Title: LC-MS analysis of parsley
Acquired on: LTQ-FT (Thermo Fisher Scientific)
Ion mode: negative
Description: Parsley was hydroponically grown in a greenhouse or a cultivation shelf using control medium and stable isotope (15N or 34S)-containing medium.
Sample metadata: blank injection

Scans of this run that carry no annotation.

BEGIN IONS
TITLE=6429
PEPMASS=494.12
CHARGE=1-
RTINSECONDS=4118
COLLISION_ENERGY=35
456.25 999
458.25 657
457.24 450
455.49 284
475.79 77
448.09 48
447.41 47
449.87 37
476.53 28
398.02 22
END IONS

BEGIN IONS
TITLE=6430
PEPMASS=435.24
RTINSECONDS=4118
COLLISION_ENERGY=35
371.34 999
417.20 743
335.37 581
388.49 540
389.13 426
223.31 407
355.36 343
415.10 321
391.08 260
400.45 235
267.14 229
339.32 205
399.39 201
231.28 189
387.13 187
360.98 182
294.92 181
319.24 180
367.01 173
353.63 151
253.15 143
337.39 119
END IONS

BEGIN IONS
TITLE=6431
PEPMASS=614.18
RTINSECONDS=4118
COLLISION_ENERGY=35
596.13 999
567.58 621
592.66 443
595.10 345
566.83 249
546.15 222
472.05 197
578.53 179
470.19 174
517.46 149
586.22 147
570.03 142
422.62 121
394.30 111
280.97 95
482.20 80
241.27 80
568.49 69
466.24 66
555.99 49
END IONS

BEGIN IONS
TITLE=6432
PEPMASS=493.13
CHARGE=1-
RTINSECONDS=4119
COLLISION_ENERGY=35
456.30 999
457.31 534
454.26 458
455.45 313
446.63 68
475.06 31
447.68 26
END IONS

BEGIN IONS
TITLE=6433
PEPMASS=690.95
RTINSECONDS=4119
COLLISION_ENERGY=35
645.01 999
662.59 724
332.23 617
654.71 477
673.17 317
675.36 311
547.40 299
366.23 246
390.38 238
625.02 201
596.67 190
437.20 159
659.58 155
414.61 154
643.84 151
633.79 137
495.22 131
592.45 127
565.00 95
552.41 51
END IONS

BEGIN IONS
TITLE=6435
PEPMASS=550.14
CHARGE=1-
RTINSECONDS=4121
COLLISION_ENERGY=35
454.31 999
219.89 692
514.15 417
201.92 222
532.66 114
167.02 37
543.53 30
392.25 29
END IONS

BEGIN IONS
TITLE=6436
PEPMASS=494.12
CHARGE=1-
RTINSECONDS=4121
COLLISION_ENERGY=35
456.25 999
458.30 708
457.29 674
455.31 317
476.09 94
448.14 77
450.17 42
408.67 32
202.69 30
447.36 28
479.32 22
361.31 22
449.34 20
END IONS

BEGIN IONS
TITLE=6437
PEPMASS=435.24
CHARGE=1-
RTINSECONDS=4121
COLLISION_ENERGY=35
371.37 999
389.38 975
417.15 924
399.17 889
339.13 792
335.24 742
388.69 670
353.22 462
391.31 390
398.18 333
367.16 320
400.13 310
349.29 256
377.82 241
390.16 234
307.38 223
355.33 206
151.08 196
391.95 186
393.33 159
357.41 151
363.74 150
END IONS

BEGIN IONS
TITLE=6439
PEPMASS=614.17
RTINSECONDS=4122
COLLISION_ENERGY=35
558.25 999
568.38 945
598.73 727
569.73 664
251.32 593
343.58 538
595.34 522
550.26 445
559.91 433
547.25 426
529.20 418
518.19 417
455.39 386
472.30 385
594.27 354
282.80 314
325.19 295
502.53 273
449.25 272
462.08 271
579.58 245
567.46 242
END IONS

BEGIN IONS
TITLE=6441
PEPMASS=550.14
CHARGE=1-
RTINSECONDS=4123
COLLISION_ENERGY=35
219.81 999
454.28 929
514.23 343
201.85 109
503.95 48
415.17 40
460.61 37
512.23 36
532.21 29
505.19 28
475.28 27
END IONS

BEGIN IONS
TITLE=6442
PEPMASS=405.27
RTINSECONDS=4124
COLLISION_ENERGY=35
359.29 999
341.40 185
387.23 139
369.07 44
361.01 32
361.93 21
END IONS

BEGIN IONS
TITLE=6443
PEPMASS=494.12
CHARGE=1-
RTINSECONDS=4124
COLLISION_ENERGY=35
456.21 999
458.18 575
457.29 475
455.20 269
447.31 74
475.86 63
448.24 34
450.51 20
420.55 20
END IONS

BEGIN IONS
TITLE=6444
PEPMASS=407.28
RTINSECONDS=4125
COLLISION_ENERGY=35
389.55 999
310.98 842
361.43 427
360.80 302
388.94 299
343.33 266
293.06 145
311.92 127
329.33 104
362.94 83
371.27 71
359.29 47
363.99 43
262.99 39
331.21 35
339.58 35
392.00 32
313.49 30
376.25 29
221.91 25
365.25 23
269.00 23
END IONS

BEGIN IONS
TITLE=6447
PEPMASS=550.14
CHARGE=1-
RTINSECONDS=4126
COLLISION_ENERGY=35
454.25 999
219.78 944
514.24 425
504.09 105
512.07 52
201.84 49
532.30 41
166.83 25
487.98 23
426.13 21
END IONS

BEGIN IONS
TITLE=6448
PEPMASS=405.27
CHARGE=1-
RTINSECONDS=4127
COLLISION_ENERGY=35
359.35 999
341.43 249
358.74 66
387.25 65
313.50 23
350.82 21
END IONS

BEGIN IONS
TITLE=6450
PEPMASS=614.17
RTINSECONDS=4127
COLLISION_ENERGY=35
596.28 999
546.37 612
540.86 541
605.60 490
305.16 335
512.69 320
568.18 307
492.38 286
431.45 182
542.70 168
577.99 148
595.10 145
611.38 130
554.39 120
312.17 93
556.87 87
422.07 54
518.51 44
END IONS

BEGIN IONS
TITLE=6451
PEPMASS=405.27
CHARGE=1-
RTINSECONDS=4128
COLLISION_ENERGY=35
389.23 999
311.02 683
361.18 516
343.35 374
311.95 95
371.15 94
390.12 93
345.18 92
329.50 69
363.53 56
293.10 55
339.05 45
294.16 41
372.19 34
359.84 32
364.59 30
END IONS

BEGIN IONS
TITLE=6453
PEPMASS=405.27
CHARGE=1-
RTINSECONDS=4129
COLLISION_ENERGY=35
359.26 999
341.44 320
387.17 119
369.37 36
309.45 25
287.05 20
END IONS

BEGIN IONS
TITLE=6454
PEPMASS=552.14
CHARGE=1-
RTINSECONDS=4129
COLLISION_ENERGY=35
456.29 999
221.83 702
203.83 147
516.28 112
533.25 92
535.04 76
480.31 70
201.86 53
220.79 51
507.58 47
455.17 42
219.86 40
364.44 40
445.05 39
492.12 36
265.68 31
534.15 30
186.66 28
506.27 25
479.12 25
484.82 23
454.33 23
END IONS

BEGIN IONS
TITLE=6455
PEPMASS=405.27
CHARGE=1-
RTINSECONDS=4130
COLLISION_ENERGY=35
389.32 999
311.01 799
343.35 485
361.08 452
293.06 183
388.68 128
311.99 98
363.17 76
390.15 66
339.19 62
329.42 50
309.48 29
197.80 26
357.24 24
361.70 23
387.02 22
395.91 21
336.18 21
END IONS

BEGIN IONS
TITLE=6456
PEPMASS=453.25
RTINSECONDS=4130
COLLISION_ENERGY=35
407.32 999
200.86 103
435.33 65
434.62 52
436.15 25
417.27 22
END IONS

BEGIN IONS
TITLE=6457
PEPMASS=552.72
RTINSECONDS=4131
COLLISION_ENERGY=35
456.27 999
221.84 775
514.28 256
516.18 201
203.90 111
454.29 74
534.11 73
535.27 65
506.49 54
220.00 53
457.32 53
221.17 37
524.41 34
421.00 30
450.57 29
507.50 29
517.15 27
322.26 27
513.19 21
END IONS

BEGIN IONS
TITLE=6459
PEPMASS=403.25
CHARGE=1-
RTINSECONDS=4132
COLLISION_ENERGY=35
357.27 999
339.32 984
385.24 274
367.16 138
395.32 85
397.17 58
359.21 54
289.06 40
387.41 37
261.31 34
247.17 31
313.18 30
358.42 30
356.19 29
285.27 29
355.45 29
328.61 26
331.15 25
315.52 24
343.00 23
END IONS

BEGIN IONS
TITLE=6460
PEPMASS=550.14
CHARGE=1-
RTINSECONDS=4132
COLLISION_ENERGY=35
456.26 999
221.89 912
516.31 243
534.89 111
514.18 108
219.89 88
220.76 77
203.86 74
534.11 73
543.41 67
449.45 64
277.39 60
454.25 54
315.30 53
498.27 48
513.18 39
462.28 31
506.25 27
251.22 26
530.10 25
223.22 24
439.21 23
END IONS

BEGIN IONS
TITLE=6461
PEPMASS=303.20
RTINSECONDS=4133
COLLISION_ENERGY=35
285.23 999
287.18 28
END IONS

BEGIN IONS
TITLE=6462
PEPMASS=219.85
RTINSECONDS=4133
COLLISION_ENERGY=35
201.91 999
201.12 148
219.95 91
126.25 51
174.00 26
80.95 20
END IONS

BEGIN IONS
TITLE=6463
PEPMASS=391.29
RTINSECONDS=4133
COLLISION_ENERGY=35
345.19 999
373.08 212
337.23 80
327.47 65
373.84 52
374.44 44
347.05 43
317.91 31
301.29 30
353.07 23
307.08 21
317.07 20
END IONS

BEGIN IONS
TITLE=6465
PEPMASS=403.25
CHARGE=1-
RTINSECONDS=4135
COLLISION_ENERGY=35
357.25 999
339.36 634
356.59 175
384.78 133
385.52 92
375.50 71
308.31 71
359.01 55
275.44 53
233.14 43
334.99 41
243.22 37
361.46 35
397.31 32
311.14 29
387.60 28
271.13 28
205.81 27
151.04 24
309.22 22
291.05 21
227.18 21
END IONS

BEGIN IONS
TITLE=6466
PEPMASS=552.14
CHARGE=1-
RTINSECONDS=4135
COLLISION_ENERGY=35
221.86 999
456.20 610
516.21 325
203.86 174
506.15 122
219.67 87
454.29 60
533.71 51
439.40 50
455.04 46
305.02 43
514.21 40
357.98 37
522.77 32
508.36 31
467.38 28
460.34 27
549.40 26
166.89 24
220.76 22
END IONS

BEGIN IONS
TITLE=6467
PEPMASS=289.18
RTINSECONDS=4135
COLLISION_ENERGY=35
271.26 999
273.15 35
END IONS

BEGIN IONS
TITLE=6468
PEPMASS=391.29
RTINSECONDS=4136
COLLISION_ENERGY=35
345.21 999
327.36 266
373.22 257
348.76 77
353.20 58
276.74 41
384.81 35
315.41 34
374.30 34
323.06 31
371.11 28
337.31 27
357.46 24
223.05 22
269.36 21
END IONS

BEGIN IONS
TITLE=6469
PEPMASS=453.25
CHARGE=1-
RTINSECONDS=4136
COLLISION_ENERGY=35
407.34 999
200.80 66
435.01 51
439.08 45
417.27 35
END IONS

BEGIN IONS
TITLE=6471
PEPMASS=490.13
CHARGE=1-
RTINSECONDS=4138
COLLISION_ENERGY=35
454.22 999
END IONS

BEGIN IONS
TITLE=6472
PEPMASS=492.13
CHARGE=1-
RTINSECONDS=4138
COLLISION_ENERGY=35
456.25 999
454.26 417
455.31 234
445.45 78
453.65 36
446.41 30
END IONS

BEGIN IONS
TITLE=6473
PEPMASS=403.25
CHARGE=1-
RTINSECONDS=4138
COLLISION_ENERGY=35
357.10 999
339.38 855
385.10 415
367.32 134
289.16 103
303.18 82
359.25 54
287.24 45
291.49 43
323.34 41
317.25 40
399.20 39
394.02 34
261.31 30
341.31 29
369.39 29
309.50 28
213.27 27
397.40 26
374.75 25
345.66 25
199.20 25
END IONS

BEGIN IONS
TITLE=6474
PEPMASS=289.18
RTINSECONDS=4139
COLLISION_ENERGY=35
271.22 999
273.20 36
END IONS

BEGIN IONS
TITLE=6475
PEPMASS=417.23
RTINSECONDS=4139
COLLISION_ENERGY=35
353.24 999
371.08 465
399.12 354
381.29 108
379.26 99
373.26 91
399.74 91
145.30 82
370.32 63
280.98 53
255.30 40
300.99 38
401.21 33
329.53 29
345.28 29
222.09 25
360.07 24
375.13 22
END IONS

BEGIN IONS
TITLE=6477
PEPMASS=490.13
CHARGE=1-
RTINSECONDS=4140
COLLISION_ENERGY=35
454.23 999
END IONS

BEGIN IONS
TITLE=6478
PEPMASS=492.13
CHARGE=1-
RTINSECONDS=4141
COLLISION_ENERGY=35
456.31 999
454.24 485
455.24 368
445.38 102
446.35 51
474.13 27
END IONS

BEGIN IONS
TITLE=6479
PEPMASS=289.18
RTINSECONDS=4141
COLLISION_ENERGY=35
271.23 999
END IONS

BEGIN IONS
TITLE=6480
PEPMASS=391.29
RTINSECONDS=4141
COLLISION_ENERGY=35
345.24 999
373.19 264
327.43 203
344.35 82
355.46 77
347.23 57
329.28 48
376.36 47
242.91 47
319.18 43
126.77 41
253.02 38
337.32 36
305.26 34
316.86 32
244.26 31
374.95 31
277.11 29
364.21 27
209.20 24
361.14 23
269.30 21
END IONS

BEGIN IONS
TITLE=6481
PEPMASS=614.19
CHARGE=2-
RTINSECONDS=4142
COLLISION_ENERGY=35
485.39 999
578.04 364
183.06 320
592.57 273
568.24 251
543.52 245
271.29 214
518.46 213
201.81 183
570.09 169
585.81 145
534.47 136
357.13 131
247.32 120
579.24 119
594.87 93
371.22 88
556.09 66
470.06 62
595.72 55
END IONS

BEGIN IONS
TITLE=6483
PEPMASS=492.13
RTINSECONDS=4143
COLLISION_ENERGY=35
456.30 999
454.24 534
455.23 371
445.41 116
446.39 40
END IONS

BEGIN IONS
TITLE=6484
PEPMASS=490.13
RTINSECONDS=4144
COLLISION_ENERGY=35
454.21 999
452.20 23
443.41 22
END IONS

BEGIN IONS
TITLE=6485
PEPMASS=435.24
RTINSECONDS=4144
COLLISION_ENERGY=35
388.89 999
391.21 388
371.27 364
417.21 344
271.44 319
361.04 274
321.06 239
389.55 222
335.33 167
366.98 163
239.27 139
400.05 132
339.57 121
277.16 113
398.20 105
353.52 103
281.24 100
185.22 95
375.21 90
355.42 83
317.30 54
241.39 51
END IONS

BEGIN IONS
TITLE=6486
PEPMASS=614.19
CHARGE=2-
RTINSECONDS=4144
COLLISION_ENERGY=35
595.85 999
549.99 840
577.20 633
565.98 400
1190.23 364
598.42 356
412.31 346
400.07 344
547.25 308
445.30 306
567.39 277
541.42 257
546.08 235
211.25 213
492.28 188
516.58 187
527.43 187
568.40 159
596.62 114
419.35 114
438.59 105
514.11 98
END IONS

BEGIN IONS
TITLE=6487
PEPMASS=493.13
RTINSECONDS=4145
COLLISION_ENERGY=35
456.33 999
454.25 540
457.29 508
455.53 441
447.27 61
446.34 48
449.41 28
END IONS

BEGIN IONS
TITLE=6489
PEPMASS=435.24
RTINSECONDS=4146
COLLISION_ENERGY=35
400.17 999
417.39 971
398.94 747
416.55 679
388.98 660
391.35 646
371.29 585
353.28 501
339.28 446
335.24 362
321.29 269
199.22 235
355.37 220
375.01 211
420.08 201
431.06 201
418.28 156
419.13 128
165.44 96
162.97 78
275.20 77
174.80 72
END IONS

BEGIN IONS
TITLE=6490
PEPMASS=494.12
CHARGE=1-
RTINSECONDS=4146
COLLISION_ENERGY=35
456.32 999
458.29 547
457.24 517
455.28 421
447.91 74
476.96 34
476.00 20
END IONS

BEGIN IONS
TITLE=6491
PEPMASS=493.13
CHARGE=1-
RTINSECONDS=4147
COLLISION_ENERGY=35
456.24 999
457.21 548
454.22 399
455.25 250
446.35 76
448.41 24
474.91 23
END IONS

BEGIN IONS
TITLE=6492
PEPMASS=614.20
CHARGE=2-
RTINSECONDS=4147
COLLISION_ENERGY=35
576.46 999
568.15 998
596.00 981
502.30 550
557.44 538
605.48 421
543.80 387
286.09 364
511.93 270
560.26 263
499.63 263
615.93 216
541.28 216
604.60 186
571.51 151
495.57 144
411.11 126
586.82 122
318.09 99
255.21 97
596.90 74
582.86 73
END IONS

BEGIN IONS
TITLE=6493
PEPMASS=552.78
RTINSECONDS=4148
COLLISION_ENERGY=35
456.20 999
221.75 630
203.90 154
457.33 129
516.29 122
514.21 97
219.75 96
506.38 68
534.39 53
293.06 50
509.12 47
517.35 43
419.90 40
515.18 37
415.99 36
507.28 33
454.49 27
553.08 25
END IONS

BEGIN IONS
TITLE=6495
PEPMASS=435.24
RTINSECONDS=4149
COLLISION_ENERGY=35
388.95 999
417.19 928
390.96 479
400.18 464
371.15 457
399.28 446
353.26 408
317.34 372
201.28 258
253.09 203
357.48 181
321.18 181
183.11 167
366.75 162
283.16 136
397.51 135
371.82 134
435.37 130
160.76 121
335.09 113
354.58 111
142.94 97
END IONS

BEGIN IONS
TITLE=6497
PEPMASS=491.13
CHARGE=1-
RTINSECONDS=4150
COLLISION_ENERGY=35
454.21 999
455.23 348
445.43 105
456.22 30
452.30 20
END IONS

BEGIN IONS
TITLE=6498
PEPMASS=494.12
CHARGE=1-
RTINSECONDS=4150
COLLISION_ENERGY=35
456.26 999
457.24 759
458.34 745
455.32 331
476.35 63
447.51 57
450.03 32
398.60 30
475.30 23
479.46 22
END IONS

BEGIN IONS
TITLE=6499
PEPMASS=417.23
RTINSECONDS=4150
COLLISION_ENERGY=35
353.25 999
371.20 735
399.24 316
381.17 98
335.35 86
380.33 83
411.35 73
373.32 64
349.35 60
379.10 59
289.75 53
375.32 48
247.35 36
413.39 36
323.17 34
166.66 33
329.26 32
303.30 31
355.14 31
187.13 29
407.93 22
192.75 22
END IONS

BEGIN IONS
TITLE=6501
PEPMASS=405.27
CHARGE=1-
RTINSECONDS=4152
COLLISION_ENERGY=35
359.36 999
341.26 238
387.35 130
369.63 24
END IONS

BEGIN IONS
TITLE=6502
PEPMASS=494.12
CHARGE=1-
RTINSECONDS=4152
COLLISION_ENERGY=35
456.31 999
458.20 647
457.27 520
455.25 171
448.28 61
476.47 57
447.53 49
475.54 49
477.40 32
END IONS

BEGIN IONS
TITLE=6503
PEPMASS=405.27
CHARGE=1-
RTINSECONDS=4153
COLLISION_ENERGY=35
389.27 999
311.05 688
361.37 349
343.38 191
360.57 125
329.26 87
312.14 80
371.25 79
293.09 71
390.16 58
363.11 48
345.59 45
372.20 39
290.31 29
392.28 27
294.05 26
338.96 23
315.28 21
353.35 20
END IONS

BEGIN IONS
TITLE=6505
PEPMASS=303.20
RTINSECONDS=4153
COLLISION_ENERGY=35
285.27 999
287.30 41
END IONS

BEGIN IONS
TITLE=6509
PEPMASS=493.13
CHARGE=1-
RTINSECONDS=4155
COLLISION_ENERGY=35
456.28 999
457.35 626
454.22 450
455.20 325
446.49 113
447.27 29
475.30 26
449.54 25
396.73 21
END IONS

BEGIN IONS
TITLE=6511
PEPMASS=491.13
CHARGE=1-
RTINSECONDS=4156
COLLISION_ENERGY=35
454.28 999
455.28 377
445.35 87
456.42 24
452.45 20
END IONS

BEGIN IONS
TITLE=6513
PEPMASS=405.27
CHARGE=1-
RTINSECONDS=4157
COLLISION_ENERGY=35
359.27 999
341.39 330
387.26 85
369.39 71
370.22 39
386.51 33
361.09 21
END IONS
